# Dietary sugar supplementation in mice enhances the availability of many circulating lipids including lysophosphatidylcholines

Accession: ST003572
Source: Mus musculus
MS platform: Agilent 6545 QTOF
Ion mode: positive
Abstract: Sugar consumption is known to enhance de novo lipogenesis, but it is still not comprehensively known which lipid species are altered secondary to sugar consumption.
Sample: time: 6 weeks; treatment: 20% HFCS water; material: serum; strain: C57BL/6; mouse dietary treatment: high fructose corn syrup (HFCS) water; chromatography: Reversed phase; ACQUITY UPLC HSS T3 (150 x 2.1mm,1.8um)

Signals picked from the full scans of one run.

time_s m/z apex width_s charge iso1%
1197 711.5 6.9e2 6 1 66
1197 242.9 4.2e2 10 - -
1198 616.6 5.8e2 6 - -
1198 810.7 4.4e2 4 - -
1198 590.5 5.4e2 6 - -
1198 741.5 4.2e2 4 - -
1199 572.4 8.4e2 12 - -
1199 599.4 4.1e2 5 - -
1199 594.6 5.4e2 5 - -
1199 604.6 5.0e2 5 - -
1199 664.5 4.4e2 10 - -
1199 619.6 4.3e2 7 - -
1199 620.6 3.7e2 3 - -
1200 575.5 1.5e3 6 1 41
1200 801.7 7.4e2 10 1 60
1200 642.6 4.4e2 17 - -
1200 784.6 3.8e2 4 - -
1200 736.6 6.1e2 2 - -
1201 150.1 1.1e3 5 - -
1201 227.0 5.8e2 143 - -
1201 632.6 3.5e2 5 - -
1201 618.6 9.8e2 7 - -
1202 220.2 8.6e2 5 - -
1202 736.6 4.9e2 4 1 66
1203 529.5 5.3e2 6 - -
1204 283.3 6.4e2 7 - -
1204 559.5 3.3e2 3 - -
1205 628.6 5.0e2 7 - -
1205 834.7 4.0e2 4 - -
1205 563.4 1.5e3 6 1 47
1205 558.5 7.0e2 7 - -
1206 369.4 1.6e3 8 - -
1206 528.4 4.8e2 206 - -
1206 288.9 4.6e2 23 - -
1206 678.6 4.0e2 5 - -
1206 716.4 3.7e2 27 - -
1207 668.6 1.0e3 5 1 53
1207 646.6 5.0e2 7 - -
1207 370.4 4.0e2 7 - -
1207 892.5 3.4e2 14 - -
1210 820.6 4.3e2 2 - -
1211 242.9 4.0e2 15 - -
1214 798.7 2.0e3 5 1 48
1214 836.6 3.6e2 5 - -
1214 852.7 3.3e2 4 - -
1215 780.7 3.4e2 5 - -
1216 784.6 4.1e2 5 - -
1218 704.5 4.5e2 72 - -
1222 221.1 3.5e2 3 - -
1222 666.6 5.1e2 6 - -
1223 1079.9 1.2e3 4 1 77
1223 688.6 9.0e2 7 1 52
1223 551.4 5.5e2 3 - -
1223 640.6 4.3e2 5 - -
1224 242.9 3.2e2 7 - -
1224 662.6 4.6e2 6 - -
1224 850.7 3.1e2 5 - -
1225 769.6 4.7e2 4 - -
1225 892.5 3.6e2 26 - -
1225 760.6 6.3e2 4 - -
1225 782.6 5.3e2 7 - -
1225 685.4 3.0e2 10 - -
1226 766.6 5.1e2 3 - -
1226 656.6 4.1e2 4 - -
1226 694.7 6.5e2 8 - -
1226 369.4 4.9e2 7 - -
1226 616.6 4.4e2 6 - -
1227 593.6 9.6e2 7 - -
1227 771.6 8.9e2 8 1 59
1227 760.6 8.8e2 4 1 51
1227 283.3 7.4e2 24 - -
1227 837.7 5.2e2 7 - -
1227 484.4 4.1e2 12 - -
1227 815.7 9.6e2 9 1 58
1228 615.6 7.5e2 8 - -
1228 695.7 4.3e2 5 - -
1228 680.7 1.6e3 6 1 39
1229 594.6 4.8e2 6 - -
1230 220.9 4.0e2 12 - -
1231 617.5 4.8e2 6 - -
1232 797.6 6.5e2 7 - -
1233 242.9 3.3e2 3 - -
1234 716.4 4.3e2 14 - -
1235 671.5 1.8e3 5 1 57
1235 677.5 5.8e2 11 - -
1235 678.5 4.1e2 2 - -
1235 473.4 3.9e2 4 - -
1236 666.6 6.9e2 5 - -
1236 687.5 3.9e2 4 - -
1236 288.9 3.8e2 9 - -
1236 484.4 3.6e2 9 - -
1237 836.7 8.6e2 2 - -
1237 672.6 5.1e2 3 - -
1237 792.6 3.2e2 18 - -
1238 704.5 4.2e2 23 - -
1238 659.6 3.5e2 5 - -
1239 614.6 5.4e2 5 - -
1239 899.8 4.3e2 4 - -
1239 794.7 3.9e2 6 - -
1239 369.4 8.4e2 7 - -
1239 850.7 3.9e2 5 - -
1240 593.5 6.6e2 6 1 46
1240 579.5 3.7e2 4 - -
1240 658.6 6.6e2 7 - -
1242 802.6 8.3e2 6 1 57
1242 824.6 5.1e2 4 - -
1244 640.6 9.4e2 5 1 47
1244 284.3 3.5e2 6 - -
1244 671.6 5.2e2 4 - -
1244 661.5 4.5e2 5 - -
1244 605.6 3.5e2 4 - -
1245 752.6 4.4e2 33 - -
1246 283.3 8.1e2 59 - -
1246 760.2 2.0e3 5 1 49
1246 220.9 3.4e2 5 - -
1247 288.9 3.6e2 8 - -
1249 676.6 3.5e2 4 - -
1249 692.7 5.0e2 5 - -
1250 686.6 8.3e2 7 1 58
1250 1318.2 4.8e2 3 - -
1250 654.6 4.4e2 5 - -
1250 704.5 3.9e2 10 - -
1250 792.7 3.8e2 6 - -
1251 604.6 7.8e2 6 - -
1251 709.7 1.1e3 6 1 59
1251 723.7 5.8e2 4 - -
1251 778.6 3.1e2 4 - -
1252 622.6 1.7e3 6 1 43
1252 727.6 6.8e2 7 - -
1252 605.6 3.7e2 4 - -
1255 603.5 3.8e2 3 - -
1256 629.6 3.4e2 6 - -
1257 698.6 4.7e2 9 - -
1257 892.5 3.4e2 21 - -
1257 703.6 6.6e2 8 - -
1258 624.6 4.6e2 18 - -
1258 216.9 4.5e2 19 - -
1259 576.5 9.8e2 6 - -
1259 597.5 4.9e2 5 - -
1260 716.4 4.0e2 14 - -
1261 220.9 4.3e2 6 - -
1261 577.5 4.1e2 3 - -
1263 820.6 4.3e2 5 - -
1263 848.7 3.3e2 4 - -
1263 752.6 4.5e2 9 - -
1263 743.5 4.3e2 14 - -
1265 722.5 8.9e2 13 1 58
1265 629.5 4.3e2 3 - -
1265 760.5 4.0e2 25 - -
1265 484.4 3.5e2 3 - -
1265 744.5 3.3e2 20 - -
1265 727.5 1.8e3 12 1 49
1265 705.5 1.7e3 14 1 57
1265 778.6 3.1e2 3 - -
1266 672.6 8.5e2 5 1 65
1266 650.6 8.0e2 6 1 43
1266 763.6 3.1e2 5 - -
1270 646.6 4.4e2 2 - -
1271 658.6 3.3e2 2 - -
1272 782.7 4.1e2 3 - -
1272 657.5 3.2e2 4 - -
1272 744.6 7.7e2 2 - -
1273 716.4 3.5e2 6 - -
1273 727.6 1.9e3 7 1 54
1273 749.5 1.7e3 6 - -
1273 744.6 9.7e2 4 - -
1273 690.6 5.6e2 7 - -
1273 766.6 4.1e2 9 - -
1274 723.7 9.1e2 3 - -
1274 668.7 5.4e2 6 - -
1274 660.6 4.0e2 5 - -
1275 752.6 3.2e2 5 - -
1275 745.6 6.8e2 5 - -
1275 619.6 3.9e2 4 - -
1275 484.4 3.7e2 21 - -
1275 729.6 3.2e2 7 - -
1276 636.6 1.9e3 6 1 54
1276 723.7 1.2e3 5 1 66
1276 737.8 6.0e2 6 1 61
1276 760.5 4.0e2 10 - -
1277 618.6 8.4e2 5 - -
1277 663.5 3.8e2 10 - -
1278 820.6 1.1e3 9 - -
1278 220.9 3.4e2 2 - -
1278 719.5 3.2e2 10 - -
1278 701.5 9.1e2 7 1 59
1279 766.7 1.5e3 5 1 52
1279 703.6 1.2e3 8 1 58
1279 768.7 8.3e2 6 1 41
1279 288.9 3.9e2 16 - -
1279 936.6 3.1e2 11 - -
1280 369.4 8.7e2 13 - -
1280 780.7 5.5e2 6 1 66
1280 293.2 5.1e2 2 - -
1280 698.6 3.4e2 6 - -
1281 821.6 6.0e2 17 - -
1282 429.4 3.5e2 3 - -
1285 705.6 6.3e2 9 - -
1286 647.6 1.1e3 5 1 38
1286 641.5 6.5e2 5 - -
1286 716.4 4.5e2 37 - -
1286 529.5 7.2e2 6 - -
1287 748.5 3.9e2 21 - -
1287 284.3 3.5e2 7 - -
1288 820.6 6.9e2 5 - -
1288 848.5 4.2e2 62 - -
1289 283.3 7.1e2 9 - -
1291 369.4 4.5e2 14 - -
1295 672.6 1.3e3 2 - -
1296 216.9 4.1e2 13 - -
1297 709.6 6.9e2 10 1 58
1298 688.6 4.8e2 5 - -
1298 605.6 4.5e2 11 - -
1298 288.9 4.1e2 34 - -
1298 632.6 1.4e3 5 1 46
1298 751.8 1.0e3 5 1 52
1301 631.6 1.1e3 7 1 48
1301 626.6 3.6e2 4 - -
1305 383.3 5.8e2 5 - -
1305 284.3 3.2e2 4 - -
1306 701.6 5.1e2 5 - -
1307 766.7 7.5e2 4 - -
1307 216.9 3.5e2 3 - -
1307 696.6 3.2e2 5 - -
1308 765.6 5.2e2 25 - -
1308 780.7 3.8e2 3 - -
1312 220.9 3.3e2 5 - -
1313 652.7 4.2e2 5 - -
1314 783.6 6.9e2 9 1 57
1314 674.6 4.9e2 3 - -
1314 695.6 4.6e2 5 - -
1314 216.9 3.3e2 6 - -
1314 748.5 3.2e2 11 - -
1315 772.7 3.2e2 5 - -
1315 892.5 3.2e2 11 - -
1317 704.5 5.0e2 186 - -
1318 686.6 4.3e2 11 - -
1320 664.7 3.4e2 3 - -
1321 283.3 7.8e2 29 - -
1322 727.5 6.7e2 9 - -
1322 864.5 3.1e2 5 - -
1323 671.6 1.2e3 8 1 57
1324 369.4 1.7e3 9 1 33
1325 303.2 3.9e2 5 - -
1325 776.7 8.2e2 9 1 77
1325 672.6 5.8e2 6 - -
1325 728.5 3.9e2 7 - -
1326 283.3 8.4e2 5 - -
1326 338.3 5.3e2 157 - -
1326 936.6 3.9e2 20 - -
1327 367.3 7.5e2 12 - -
1327 383.3 5.0e2 6 - -
1327 706.6 3.4e2 4 - -
1328 733.6 4.5e2 7 - -
1328 799.7 3.2e2 4 - -
1329 798.7 6.5e2 6 - -
1330 659.6 3.7e2 2 - -
1330 995.7 3.5e2 3 - -
1330 990.8 3.5e2 4 - -
1331 724.7 4.6e2 6 - -
1333 484.4 5.7e2 47 - -
1333 685.6 3.6e2 10 - -
1333 216.9 3.4e2 16 - -
1334 945.7 6.0e2 4 - -
1335 940.7 4.3e2 12 1 80
1335 687.6 1.6e3 8 1 54
1335 283.3 7.5e2 9 - -
1336 752.7 4.6e2 3 - -
1336 659.6 8.9e2 13 1 40
1338 757.6 1.3e3 6 1 56
1338 822.7 5.2e2 4 - -
1338 515.4 3.8e2 5 - -
1338 966.8 1.2e3 11 1 69
1338 971.7 8.8e2 12 1 68
1338 633.6 4.2e2 11 - -
1339 833.6 7.4e2 6 1 72
1339 853.7 4.2e2 6 - -
1339 896.7 3.5e2 4 - -
1339 216.9 3.2e2 6 - -
1340 882.7 1.7e3 5 1 70
1340 795.6 1.1e3 5 1 50
1340 839.7 8.1e2 6 1 54
1341 709.6 1.2e3 5 1 46
1341 1016.8 3.2e2 4 - -
1342 654.6 3.9e2 5 - -
1342 788.7 1.2e3 5 1 67
1344 917.7 3.8e2 8 - -
1345 916.7 5.9e2 16 - -
1345 284.3 3.4e2 10 - -
1346 987.7 3.0e2 4 - -
1346 921.7 5.4e2 15 1 79
1348 1063.9 3.4e2 6 - -
1348 997.7 1.1e3 7 1 68
1349 713.6 5.0e2 8 - -
1349 1013.7 4.7e2 5 1 70
1349 752.7 4.2e2 3 - -
1349 367.3 4.4e2 8 - -
1350 992.8 1.5e3 7 1 74
1350 663.5 6.7e2 5 1 63
1350 757.6 3.8e2 5 1 71
1350 277.2 3.5e2 4 - -
1350 980.3 1.9e3 5 1 94
1350 982.3 1.8e3 5 1 52
1350 685.6 1.2e3 7 - -
1350 1007.3 1.1e3 5 1 101
1350 280.3 6.5e2 21 - -
1350 789.7 3.2e2 3 - -
1351 764.7 1.7e3 7 1 66
1351 295.2 6.6e2 6 - -
1351 687.6 5.1e2 6 - -
1351 735.6 4.2e2 4 - -
1351 440.4 3.2e2 9 - -
1352 710.6 4.7e2 5 - -
1352 788.7 4.7e2 5 - -
1352 369.4 9.3e2 10 - -
1353 686.6 5.6e2 8 - -
1353 663.6 6.7e2 4 - -
1353 752.7 6.1e2 5 - -
1353 1013.8 5.1e2 2 - -
1354 948.7 1.3e3 7 - -
1354 1012.8 6.4e2 8 - -
1354 711.6 4.8e2 6 - -
1354 752.7 3.6e2 3 - -
1354 716.4 3.5e2 8 - -
1355 947.7 1.8e3 8 - -
1355 963.7 5.7e2 7 1 68
1355 529.4 4.0e2 4 - -
1355 936.6 3.4e2 11 - -
1355 949.7 4.8e2 8 - -
1356 790.7 3.1e2 4 - -
1357 689.6 3.5e2 13 - -
1357 866.7 8.1e2 13 1 59
1359 871.7 6.1e2 11 1 56
1359 963.8 3.4e2 6 - -
1361 383.3 4.8e2 6 - -
1361 716.4 4.3e2 36 - -
1362 962.8 7.5e2 11 1 85
1362 1013.8 3.9e2 3 - -
1362 913.7 3.7e2 12 - -
1362 897.7 1.4e3 12 1 72
1362 976.7 3.2e2 5 - -
1363 989.7 9.1e2 6 1 86
1364 1038.9 2.0e3 5 1 71
1364 1052.9 6.4e2 6 1 87
1365 760.5 5.1e2 157 - -
1365 733.6 3.8e2 4 - -
1365 921.8 3.4e2 6 - -
1365 766.7 6.2e2 2 - -
1365 338.3 5.6e2 48 - -
1365 776.7 5.6e2 9 - -
1365 777.7 4.6e2 4 - -
1366 752.7 1.4e3 2 - -
1366 1002.8 4.7e2 11 - -
1366 988.8 1.4e3 7 1 73
1366 1003.9 4.8e2 5 - -
1367 843.7 5.4e2 11 - -
1367 766.7 1.1e3 3 1 48
1367 939.7 6.1e2 8 1 69
1368 752.7 2.0e3 4 1 57
1368 687.6 5.2e2 7 1 56
1368 730.6 5.1e2 10 - -
1368 936.6 3.9e2 28 - -
1369 736.6 5.6e2 11 - -
1369 816.7 3.2e2 12 - -
1369 842.7 7.7e2 16 - -
1369 912.8 4.3e2 13 - -
1369 922.8 3.2e2 4 - -
1370 735.6 5.0e2 10 - -
1371 1039.9 8.4e2 5 - -
1371 800.7 5.8e2 7 1 55
1371 1052.9 4.0e2 4 1 100
1372 1081.3 9.4e2 5 1 93
1372 939.8 5.8e2 4 - -
1372 1054.3 1.6e3 5 1 101
1372 1021.8 5.0e2 5 1 86
1372 487.4 3.7e2 8 - -
1373 1028.9 6.6e2 8 1 92
1373 1016.7 5.8e2 6 1 61
1373 1040.9 4.6e2 6 - -
1373 1064.9 2.0e3 5 1 79
1373 1015.7 9.2e2 5 1 75
1373 283.3 9.1e2 37 - -
1373 1078.9 7.4e2 5 1 85
1374 836.7 3.6e2 4 - -
1374 1014.8 1.8e3 7 1 74
1374 965.7 6.0e2 7 1 78
1375 792.7 1.3e3 11 1 55
1375 812.6 3.4e2 4 - -
1376 862.8 6.9e2 11 - -
1376 889.8 6.0e2 2 - -
1376 847.7 4.1e2 20 - -
1376 797.7 4.6e2 11 - -
1376 952.8 3.9e2 9 1 81
1376 836.8 3.8e2 2 - -
1376 906.8 3.5e2 4 - -
1377 873.7 1.7e3 6 1 54
1377 938.8 1.3e3 11 1 66
1377 284.3 3.7e2 19 - -
1377 890.8 3.5e2 3 - -
1378 823.7 1.2e3 7 1 59
